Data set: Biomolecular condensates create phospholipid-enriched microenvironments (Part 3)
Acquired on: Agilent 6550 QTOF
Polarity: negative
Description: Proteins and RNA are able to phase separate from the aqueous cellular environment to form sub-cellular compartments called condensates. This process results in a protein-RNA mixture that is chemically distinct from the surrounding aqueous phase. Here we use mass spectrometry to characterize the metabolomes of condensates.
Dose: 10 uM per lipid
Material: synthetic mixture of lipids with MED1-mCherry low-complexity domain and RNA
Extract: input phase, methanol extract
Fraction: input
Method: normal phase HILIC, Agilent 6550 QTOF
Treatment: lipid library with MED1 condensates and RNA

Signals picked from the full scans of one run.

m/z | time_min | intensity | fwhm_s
116.928 | 9.33 | 1.4e5 | 71
246.941 | 9.33 | 1.4e5 | 71
233.925 | 9.33 | 9.9e4 | 90
293.891 | 9.33 | 5.6e4 | 68
59.014 | 9.35 | 1.7e6 | 251
310.902 | 9.35 | 2.0e5 | 71
157.062 | 9.35 | 1.4e5 | 10
170.082 | 9.35 | 7.1e4 | 14
370.869 | 9.35 | 6.0e4 | 11
319.114 | 9.35 | 5.7e4 | 14
352.215 | 9.35 | 4.9e4 | 102
331.026 | 9.35 | 4.5e4 | 8
311.902 | 9.35 | 4.4e4 | 51
237.092 | 9.36 | 1.5e5 | 7
330.094 | 9.38 | 2.4e5 | 9
289.115 | 9.38 | 1.8e5 | 8
351.998 | 9.38 | 1.0e5 | 11
427.654 | 9.38 | 4.5e4 | 8
215.013 | 9.39 | 3.9e4 | 24
568.325 | 9.41 | 2.9e5 | 10
327.081 | 9.44 | 7.9e4 | 15
814.410 | 9.44 | 3.9e4 | 8
305.101 | 9.46 | 1.8e7 | 14
403.067 | 9.46 | 6.1e5 | 14
191.020 | 9.46 | 2.6e5 | 9
273.073 | 9.46 | 1.8e5 | 14
383.076 | 9.46 | 1.4e5 | 14
611.205 | 9.46 | 1.2e5 | 11
405.025 | 9.48 | 4.2e5 | 15
589.160 | 9.56 | 4.2e4 | 9
261.074 | 9.58 | 1.3e7 | 15
523.152 | 9.58 | 7.7e4 | 12
217.083 | 9.58 | 5.3e4 | 15
283.053 | 9.58 | 4.2e4 | 13
359.040 | 9.59 | 5.6e5 | 15
361.036 | 9.59 | 5.9e4 | 13
243.062 | 9.59 | 3.8e4 | 15
360.999 | 9.61 | 2.1e5 | 16
339.050 | 9.61 | 1.3e5 | 16
321.039 | 9.61 | 1.1e5 | 16
389.051 | 9.71 | 2.9e5 | 11
605.156 | 9.71 | 4.7e4 | 9
145.039 | 9.73 | 1.6e5 | 12
391.010 | 9.73 | 1.5e5 | 11
313.065 | 9.73 | 8.2e4 | 11
323.022 | 9.73 | 7.2e4 | 15
215.014 | 9.73 | 3.8e4 | 10
292.088 | 9.74 | 1.3e6 | 11
351.050 | 9.74 | 1.1e5 | 12
335.047 | 9.74 | 9.3e4 | 14
369.060 | 9.74 | 7.9e4 | 12
453.999 | 9.74 | 4.9e4 | 11
203.067 | 9.76 | 4.1e4 | 20
604.178 | 9.81 | 6.0e4 | 12
388.067 | 9.82 | 3.1e5 | 16
312.081 | 9.82 | 5.7e4 | 18
390.025 | 9.84 | 2.1e5 | 15
290.101 | 9.86 | 1.8e7 | 13
581.206 | 9.86 | 2.4e5 | 10
603.187 | 9.86 | 1.3e5 | 9
350.065 | 9.86 | 4.7e4 | 14
368.076 | 9.88 | 1.0e5 | 14
246.110 | 9.88 | 8.3e4 | 12
215.068 | 9.92 | 2.1e6 | 15
314.993 | 9.92 | 1.2e5 | 14
634.126 | 9.94 | 5.9e4 | 8
635.114 | 9.94 | 4.3e4 | 10
343.021 | 9.96 | 1.4e5 | 10
390.066 | 9.99 | 4.9e4 | 7
233.078 | 10.02 | 1.9e5 | 11
344.000 | 10.02 | 1.7e5 | 21
307.079 | 10.04 | 3.3e6 | 11
157.099 | 10.04 | 1.3e5 | 11
288.998 | 10.04 | 1.0e5 | 13
385.054 | 10.04 | 9.0e4 | 11
176.943 | 10.06 | 1.5e5 | 11
201.088 | 10.06 | 8.6e4 | 11
403.063 | 10.06 | 7.4e4 | 19
405.069 | 10.06 | 6.9e4 | 12
98.965 | 10.06 | 5.9e4 | 11
292.892 | 10.11 | 1.5e5 | 14
246.941 | 10.11 | 1.1e5 | 19
310.902 | 10.11 | 9.1e4 | 15
234.923 | 10.11 | 7.4e4 | 17
233.925 | 10.11 | 7.3e4 | 18
292.946 | 10.12 | 7.4e4 | 18
453.999 | 10.12 | 6.9e4 | 14
554.346 | 10.16 | 1.3e5 | 9
392.705 | 10.19 | 1.2e5 | 10
369.060 | 10.22 | 1.4e5 | 15
333.039 | 10.22 | 5.5e4 | 18
389.051 | 10.24 | 3.1e5 | 13
391.009 | 10.24 | 3.0e5 | 12
351.050 | 10.24 | 1.9e5 | 15
145.540 | 10.24 | 4.2e4 | 23
313.065 | 10.26 | 6.6e4 | 15
238.892 | 10.32 | 1.1e5 | 19
156.023 | 10.35 | 4.0e4 | 4
313.054 | 10.37 | 3.2e5 | 8
919.206 | 10.37 | 5.1e4 | 6
605.146 | 10.39 | 5.1e5 | 10
418.964 | 10.47 | 6.2e4 | 22
416.964 | 10.47 | 4.6e4 | 21
415.964 | 10.47 | 4.1e4 | 20
115.921 | 10.49 | 4.7e4 | 7
172.958 | 10.50 | 4.0e4 | 7
329.031 | 10.59 | 9.4e5 | 11
659.067 | 10.59 | 9.0e4 | 8
164.013 | 10.60 | 3.9e5 | 12
951.159 | 10.60 | 2.5e5 | 11
1281.195 | 10.60 | 5.3e4 | 7
621.122 | 10.63 | 6.1e5 | 14
913.213 | 10.67 | 5.2e5 | 17
313.065 | 10.67 | 1.2e5 | 8
935.193 | 10.67 | 9.5e4 | 8
605.156 | 10.69 | 2.6e5 | 9
247.094 | 10.83 | 2.1e5 | 45
292.088 | 10.87 | 6.7e6 | 46
145.039 | 10.87 | 3.6e5 | 18
123.044 | 10.88 | 7.9e4 | 18
145.540 | 10.88 | 5.0e4 | 15
291.087 | 10.92 | 2.5e7 | 397
233.078 | 11.02 | 1.9e5 | 8
215.068 | 11.02 | 1.8e5 | 8
123.969 | 11.05 | 7.6e4 | 19
124.967 | 11.05 | 5.4e4 | 21
122.970 | 11.07 | 1.7e6 | 19
240.908 | 11.10 | 5.3e4 | 20
313.065 | 11.12 | 4.0e4 | 182
180.941 | 11.15 | 1.1e5 | 21
286.911 | 11.15 | 6.4e4 | 21
100.968 | 11.18 | 5.0e4 | 31
238.912 | 11.18 | 4.4e4 | 25
284.915 | 11.20 | 1.5e5 | 25
98.972 | 11.20 | 9.0e4 | 41
178.946 | 11.21 | 4.9e4 | 35
176.950 | 11.21 | 4.7e4 | 66
344.882 | 11.21 | 3.8e4 | 21
342.886 | 11.26 | 4.6e4 | 25
282.919 | 11.26 | 4.4e4 | 27
144.976 | 11.31 | 6.1e4 | 46
417.066 | 11.33 | 3.9e4 | 77
415.063 | 11.36 | 6.5e4 | 53
204.942 | 11.50 | 7.1e4 | 47
142.980 | 11.51 | 5.4e4 | 54
1034.991 | 11.53 | 4.2e4 | 209
255.233 | 11.54 | 6.1e4 | 264
202.946 | 11.63 | 2.4e5 | 82
283.264 | 11.64 | 7.0e4 | 262
201.949 | 11.64 | 5.5e4 | 80
428.169 | 11.73 | 3.3e5 | 11
952.329 | 11.73 | 7.7e4 | 12
216.962 | 11.73 | 5.4e4 | 82
660.238 | 11.73 | 3.8e4 | 7
329.616 | 11.74 | 5.2e4 | 11
115.921 | 11.79 | 5.0e4 | 134
248.973 | 11.88 | 1.6e5 | 361
391.009 | 11.88 | 1.5e5 | 111
605.156 | 11.89 | 1.7e5 | 140
289.280 | 11.89 | 4.8e4 | 13
175.073 | 12.07 | 1.4e5 | 11
157.062 | 12.07 | 5.0e4 | 9
289.277 | 12.39 | 5.1e4 | 25
333.039 | 13.23 | 4.5e4 | 274
289.275 | 13.28 | 5.6e4 | 21
369.061 | 13.33 | 1.3e5 | 273
351.050 | 13.40 | 1.6e5 | 273
289.283 | 13.63 | 5.6e4 | 15
340.001 | 13.65 | 4.8e4 | 260
389.051 | 14.41 | 7.5e4 | 219
473.034 | 14.56 | 6.7e4 | 231
289.276 | 14.64 | 5.9e4 | 7
316.117 | 14.75 | 5.5e4 | 11
289.283 | 14.87 | 5.6e4 | 8
289.279 | 14.95 | 5.7e4 | 9
491.045 | 15.15 | 4.6e4 | 213
380.906 | 15.53 | 5.2e4 | 147
336.899 | 15.58 | 6.2e4 | 196
650.101 | 15.62 | 5.2e4 | 160
289.281 | 15.75 | 5.9e4 | 13
288.951 | 15.90 | 4.5e4 | 260
289.286 | 16.05 | 5.6e4 | 7
258.921 | 16.14 | 4.8e4 | 199
350.914 | 16.38 | 5.5e4 | 171
123.044 | 16.52 | 4.0e4 | 55
262.069 | 16.56 | 5.4e4 | 291
305.100 | 16.59 | 2.2e6 | 63
261.073 | 16.62 | 4.3e4 | 326
290.100 | 16.69 | 2.5e5 | 39
315.042 | 16.77 | 2.0e5 | 241
453.998 | 16.86 | 9.2e4 | 30
188.974 | 16.92 | 4.5e4 | 172
208.935 | 16.94 | 6.7e4 | 18
292.892 | 16.95 | 4.2e4 | 42
61.988 | 17.02 | 6.1e4 | 25
343.995 | 17.34 | 3.3e5 | 61
461.964 | 17.45 | 3.9e4 | 42
390.036 | 17.60 | 6.3e4 | 107
387.026 | 17.73 | 1.6e5 | 59
357.029 | 17.73 | 1.0e5 | 127
223.020 | 17.77 | 4.3e5 | 82
305.023 | 17.77 | 3.8e5 | 66
439.032 | 17.77 | 5.3e4 | 93
469.029 | 17.78 | 5.4e4 | 56
143.021 | 17.78 | 4.5e4 | 106
141.018 | 17.85 | 5.5e6 | 104
127.002 | 17.90 | 6.1e4 | 107
335.047 | 17.95 | 1.7e5 | 176
44.997 | 18.05 | 4.2e4 | 187
1034.991 | 18.20 | 5.8e4 | 243
254.961 | 18.43 | 4.1e4 | 156
61.988 | 18.59 | 5.1e4 | 32
208.935 | 18.64 | 7.5e4 | 21
172.958 | 18.66 | 5.3e5 | 167
186.974 | 18.68 | 3.9e5 | 151
173.958 | 18.68 | 5.4e4 | 82
232.979 | 18.68 | 5.0e4 | 152
168.964 | 18.68 | 4.1e4 | 158
200.989 | 18.69 | 8.5e4 | 149
187.974 | 18.69 | 4.8e4 | 146
76.970 | 18.69 | 4.6e4 | 165
1033.988 | 18.71 | 2.6e5 | 174
154.949 | 18.71 | 1.0e5 | 165
174.956 | 18.71 | 6.0e4 | 83
94.981 | 18.74 | 2.2e5 | 176
123.012 | 18.74 | 5.0e4 | 178
108.996 | 18.76 | 1.8e5 | 165
155.002 | 18.77 | 3.4e5 | 604
169.018 | 18.79 | 8.0e4 | 508
468.014 | 18.86 | 3.9e4 | 113
315.042 | 18.89 | 2.6e5 | 341
313.066 | 18.92 | 4.1e5 | 205
145.540 | 19.11 | 5.5e4 | 144
145.039 | 19.17 | 3.8e5 | 160
123.044 | 19.20 | 7.6e4 | 148
262.068 | 19.29 | 5.5e4 | 169
289.272 | 19.37 | 4.0e4 | 23
291.149 | 19.50 | 1.5e6 | 23
293.089 | 19.88 | 5.4e5 | 225
351.050 | 19.96 | 4.3e4 | 182
291.086 | 20.03 | 2.1e7 | 238
247.094 | 20.03 | 9.8e4 | 223
273.073 | 20.03 | 9.2e4 | 333
294.091 | 20.03 | 5.6e4 | 224
289.276 | 20.18 | 4.7e4 | 9
289.280 | 20.66 | 4.4e4 | 9
291.152 | 21.04 | 1.4e6 | 42
289.280 | 21.11 | 4.1e4 | 16
337.899 | 22.79 | 8.9e4 | 242
439.876 | 22.79 | 6.4e4 | 189
292.892 | 22.81 | 1.1e5 | 301
349.918 | 22.81 | 9.9e4 | 231
233.925 | 22.84 | 4.6e4 | 252
352.913 | 22.86 | 7.1e4 | 223
338.897 | 22.86 | 6.3e4 | 237
544.847 | 22.86 | 4.7e4 | 177
362.895 | 22.88 | 3.8e4 | 166
440.873 | 22.89 | 1.3e5 | 196
290.948 | 22.89 | 4.1e4 | 258
350.915 | 22.91 | 4.1e5 | 235
258.922 | 22.91 | 2.3e5 | 255
379.909 | 22.91 | 2.0e5 | 183
310.902 | 22.91 | 7.1e4 | 315
276.932 | 22.91 | 5.9e4 | 260
382.904 | 22.96 | 7.7e4 | 182
441.873 | 22.96 | 4.5e4 | 205
234.923 | 22.96 | 4.2e4 | 250
587.856 | 22.98 | 7.7e4 | 145
257.925 | 22.98 | 6.2e4 | 244
692.828 | 22.98 | 3.8e4 | 127
271.941 | 22.99 | 4.5e4 | 230
454.888 | 22.99 | 4.3e4 | 168
336.899 | 23.01 | 3.5e5 | 246
232.925 | 23.01 | 3.0e5 | 253
484.880 | 23.01 | 2.4e5 | 153
272.937 | 23.01 | 1.7e5 | 253
483.883 | 23.01 | 1.5e5 | 153
335.902 | 23.01 | 8.3e4 | 246
395.921 | 23.01 | 5.4e4 | 150
380.906 | 23.02 | 4.1e5 | 191
589.854 | 23.02 | 4.2e4 | 154
259.921 | 23.04 | 4.8e4 | 243
482.886 | 23.04 | 4.0e4 | 158
394.922 | 23.06 | 1.8e5 | 151
485.880 | 23.06 | 8.6e4 | 151
393.925 | 23.06 | 8.2e4 | 155
498.895 | 23.06 | 7.1e4 | 112
486.878 | 23.06 | 5.2e4 | 154
497.898 | 23.06 | 4.4e4 | 120
246.941 | 23.07 | 1.4e5 | 225
588.854 | 23.07 | 9.0e4 | 138
260.919 | 23.07 | 4.7e4 | 241
364.930 | 23.09 | 1.0e5 | 242
292.946 | 23.12 | 5.3e4 | 196
408.937 | 23.12 | 4.5e4 | 136
302.929 | 23.14 | 7.9e4 | 143
286.954 | 23.14 | 5.1e4 | 236
453.998 | 23.19 | 1.3e5 | 156
285.988 | 23.21 | 5.4e4 | 101
316.944 | 23.22 | 6.3e4 | 140
340.001 | 23.27 | 5.9e4 | 178
215.068 | 23.55 | 5.3e4 | 81
305.100 | 23.64 | 9.2e6 | 85
342.000 | 23.64 | 7.9e4 | 228
233.078 | 23.67 | 5.4e4 | 83
194.906 | 23.70 | 7.6e4 | 127
290.100 | 23.72 | 4.0e5 | 94
343.996 | 23.79 | 1.2e6 | 217
138.988 | 23.98 | 5.8e4 | 440
153.003 | 24.66 | 6.7e4 | 165
61.988 | 24.83 | 3.9e4 | 71
141.017 | 25.01 | 6.2e5 | 50
266.018 | 25.13 | 4.2e4 | 20
310.024 | 25.18 | 3.9e4 | 23
305.051 | 25.31 | 5.5e4 | 7
156.991 | 25.37 | 6.1e5 | 6
329.039 | 25.37 | 1.8e5 | 10
366.995 | 25.37 | 4.8e4 | 6
343.054 | 25.37 | 4.0e4 | 9
305.051 | 26.43 | 1.8e5 | 178
